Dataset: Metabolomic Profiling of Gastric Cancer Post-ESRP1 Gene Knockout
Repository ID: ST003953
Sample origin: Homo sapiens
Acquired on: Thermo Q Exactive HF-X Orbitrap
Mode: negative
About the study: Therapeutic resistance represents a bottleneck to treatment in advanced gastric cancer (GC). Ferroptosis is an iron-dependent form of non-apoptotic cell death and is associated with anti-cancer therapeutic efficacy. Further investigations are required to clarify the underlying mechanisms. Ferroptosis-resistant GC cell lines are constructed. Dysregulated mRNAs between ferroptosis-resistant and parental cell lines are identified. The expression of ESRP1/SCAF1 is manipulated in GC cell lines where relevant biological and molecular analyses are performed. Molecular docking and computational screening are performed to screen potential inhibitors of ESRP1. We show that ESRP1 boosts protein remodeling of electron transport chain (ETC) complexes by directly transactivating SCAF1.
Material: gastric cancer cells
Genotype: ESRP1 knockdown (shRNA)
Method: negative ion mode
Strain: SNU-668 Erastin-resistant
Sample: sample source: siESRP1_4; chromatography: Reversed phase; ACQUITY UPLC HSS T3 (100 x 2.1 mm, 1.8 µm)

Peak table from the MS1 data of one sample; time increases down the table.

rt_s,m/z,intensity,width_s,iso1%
278,116.9275,3.0e6,4,-
279,161.8490,3.8e5,101,-
279,120.9538,1.8e6,12,-
279,178.9771,1.3e6,122,-
279,132.9802,3.1e5,29,-
280,96.9590,1.7e6,17,-
280,165.0549,2.8e6,4,9
280,259.8161,9.5e5,139,-
280,181.8380,3.3e5,67,-
280,150.9531,3.0e5,4,-
280,171.1019,4.2e5,4,-
281,215.0920,4.1e5,3,-
281,211.1131,1.5e6,3,13
281,184.0973,3.6e5,4,-
281,80.9738,3.7e6,5,-
281,110.9250,2.7e6,4,-
282,570.7986,1.2e6,2,68
282,967.8837,5.3e5,6,52
283,110.9250,2.7e6,4,-
283,169.8333,6.6e5,121,-
283,89.0388,3.2e5,17,-
283,372.2137,3.1e5,2,-
284,968.3852,5.0e5,6,-
284,80.9738,3.7e6,3,-
285,358.1980,2.6e6,3,19
285,102.9557,2.6e6,8,-
285,82.9708,1.8e6,25,-
285,116.9275,3.2e6,43,-
285,108.9009,1.0e6,18,-
286,256.8218,3.1e5,27,-
286,110.9250,2.8e6,2,-
287,122.8931,7.8e5,59,-
287,731.3460,3.1e5,3,44
287,177.8440,8.5e5,136,-
288,80.9738,3.7e6,5,-
288,112.9846,3.5e6,8,-
288,166.9236,3.2e5,4,-
288,255.8220,2.8e6,138,-
288,818.3242,7.0e5,3,44
288,197.8568,2.9e5,7,-
